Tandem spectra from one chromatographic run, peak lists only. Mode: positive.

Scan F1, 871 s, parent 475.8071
strong (>30%): 89.0551 121.0632 133.0816 165.0833 188.0990 210.1115 232.1326 233.1872 234.1942 277.2217 409.2550 411.2339 451.2329 459.2812 467.2986 467.7982 473.3300 475.8088

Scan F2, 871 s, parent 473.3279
strong (>30%): 89.0544 133.0834 165.0910 177.1105 188.1040 315.1816 411.2251 459.2807 464.8147
medium (5-30%): 113.1323 121.0610 210.1115 304.1996 359.2061 360.2143 407.2060 467.2883 467.7915

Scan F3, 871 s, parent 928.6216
strong (>30%): 928.6227
medium (5-30%): 87.0418 89.0559 132.0723 133.0868 158.9632 165.0882 175.0909 177.1031 202.9796 226.9515 233.1887 235.9694 277.2155 490.8824 669.4202 757.4755 911.5970

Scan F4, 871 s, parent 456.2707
strong (>30%): 456.2740
medium (5-30%): 89.0529 133.0864 144.0756 173.0673 225.1350 233.1865 243.1171 254.1486 348.7259 389.2185 400.7142 446.2810 449.2950 451.2295 453.2032 453.7829 454.2872

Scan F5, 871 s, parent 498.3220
strong (>30%): 495.3213
medium (5-30%): 89.0555 133.0824 158.9606 177.1139 226.9513 277.2198 430.7569 496.2610 496.3199
weak (<5%): 102.0658 113.1301 121.0622 166.0893 304.1931 305.1989 349.1863 489.3118

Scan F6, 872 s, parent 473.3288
strong (>30%): 89.0551 133.0819 177.0995 188.1060 232.1275 233.1907 243.1498 277.2129 359.2061 407.2078 408.7545 411.2298 412.2256 464.8111 467.2960
medium (5-30%): 459.2843 465.3172 471.7695

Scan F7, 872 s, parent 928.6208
strong (>30%): 928.6229
medium (5-30%): 89.0536 121.0651 133.0861 158.9641 177.1161 216.9237 226.9522 233.1878 277.2143 379.9832 669.4277 713.4570 757.4730 758.4731 801.5110 911.6077 912.6022

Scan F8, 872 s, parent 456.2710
strong (>30%): 456.2698
medium (5-30%): 89.0551 166.0897 233.1924 271.1458 273.1302 276.1627 278.2196 389.7169 445.2880 453.7994
weak (<5%): 138.9745 148.9841 155.0682 184.8868 188.1044 259.9648 270.1483

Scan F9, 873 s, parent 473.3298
strong (>30%): 89.0552 133.0845 177.1123 200.9459 233.1874 304.2027 408.7546 409.2444 411.2312 467.2925
medium (5-30%): 147.0782 175.0941 276.1534 277.2082 359.2062 457.3215 464.8205 465.3153

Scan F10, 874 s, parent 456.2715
strong (>30%): 456.2718
medium (5-30%): 89.0571 133.0826 144.0735 233.1924 254.1416 389.2162 407.2016 445.2805 451.2352
weak (<5%): 210.1148 271.1476 315.1816 370.2704 393.8197 407.1555 453.2061 453.7944

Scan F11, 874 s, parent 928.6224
strong (>30%): 928.6226
medium (5-30%): 89.0557 121.0952 133.0829 147.0802 233.1905 239.1431 277.2199 420.8896 713.4417 912.6021
weak (<5%): 119.0843 165.0920 175.0906 243.1213 252.8738 556.8785 582.7947

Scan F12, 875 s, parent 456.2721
strong (>30%): 456.2725
medium (5-30%): 89.0513 99.0426 113.1310 133.0856 147.0789 188.1030 277.2275 391.1711 437.2340 453.7975
weak (<5%): 132.0532 177.1055 185.8936 320.8608 363.1716 389.2126 389.7330

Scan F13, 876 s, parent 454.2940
strong (>30%): 89.0553 133.0824 389.2156 451.2945 452.3004
medium (5-30%): 166.0940 177.1076 233.1878 248.1339 255.1501 277.1678 321.2426 326.2158 339.1741 390.2206 445.7981 446.2633 451.7510

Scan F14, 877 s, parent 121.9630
strong (>30%): 121.9634
medium (5-30%): 122.0904
weak (<5%): 120.9169 121.9396

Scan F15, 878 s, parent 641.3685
strong (>30%): 641.3740
medium (5-30%): 180.0842 297.6749 374.9707 547.8700 582.8909 610.3711 638.3823 639.3787
weak (<5%): 133.0811 157.0821 250.8793 266.1642 328.7212 368.8602 464.9942 617.7936 628.4009

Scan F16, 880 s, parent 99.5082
strong (>30%): 87.9997 97.0063
medium (5-30%): 78.9940 88.0690 88.9971 98.0056

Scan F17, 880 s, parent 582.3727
strong (>30%): 582.3723
medium (5-30%): 89.0560 155.0955 158.9624 165.0939 171.0607 199.1206 216.0905 221.1428 276.1553 298.1693 347.1639 353.2238 510.8267 515.3776 562.3978 579.4226
weak (<5%): 296.8548

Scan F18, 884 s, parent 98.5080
strong (>30%): 87.0002 96.0049 97.0058
medium (5-30%): 86.0023 88.0022 90.9442 95.0078 96.9793
weak (<5%): 78.9949 88.0197 92.9440

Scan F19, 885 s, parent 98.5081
strong (>30%): 86.9993 96.0054
medium (5-30%): 86.0045 95.0073 97.0068
weak (<5%): 76.9960 77.9933 87.9980 88.0196 88.9500 90.9375 96.9343

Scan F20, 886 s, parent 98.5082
strong (>30%): 86.9995 96.0049
medium (5-30%): 77.9924 88.0006 90.9411 97.0049
weak (<5%): 86.0040 89.0042 96.0283

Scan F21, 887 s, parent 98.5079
strong (>30%): 86.9997 96.0059
medium (5-30%): 90.9455 95.0076 97.0041
weak (<5%): 77.9962 79.0142 82.9917 86.0020 87.9961 88.0204

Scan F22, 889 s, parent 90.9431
strong (>30%): 79.0147 87.0015 87.9999 88.0185
medium (5-30%): 76.0068 89.0360 90.9421

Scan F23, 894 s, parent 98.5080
strong (>30%): 86.9997 96.0047
medium (5-30%): 87.9995
weak (<5%): 77.9941 87.0416 90.9435 97.0032

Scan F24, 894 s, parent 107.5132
strong (>30%): 86.0023 95.0074
medium (5-30%): 84.0097 86.9842 88.9247 93.0165 94.0064 104.0153 105.0093 106.0092

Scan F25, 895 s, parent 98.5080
strong (>30%): 86.9997 96.0050
medium (5-30%): 77.9927 97.0078
weak (<5%): 90.9423 95.0079

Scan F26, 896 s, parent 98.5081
strong (>30%): 87.0000 96.0052
weak (<5%): 86.0022 90.9445 95.0079 97.0054

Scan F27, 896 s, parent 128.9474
strong (>30%): 128.9472
medium (5-30%): 90.9406 96.0076 100.9345 102.0025 102.9351 103.9385 110.0261 114.0426 117.9500 118.9527 125.9319

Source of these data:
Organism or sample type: Citrus sinensis
Acquired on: maXis 4G
Extract: ethanol (100%)
Material: leaf
Project: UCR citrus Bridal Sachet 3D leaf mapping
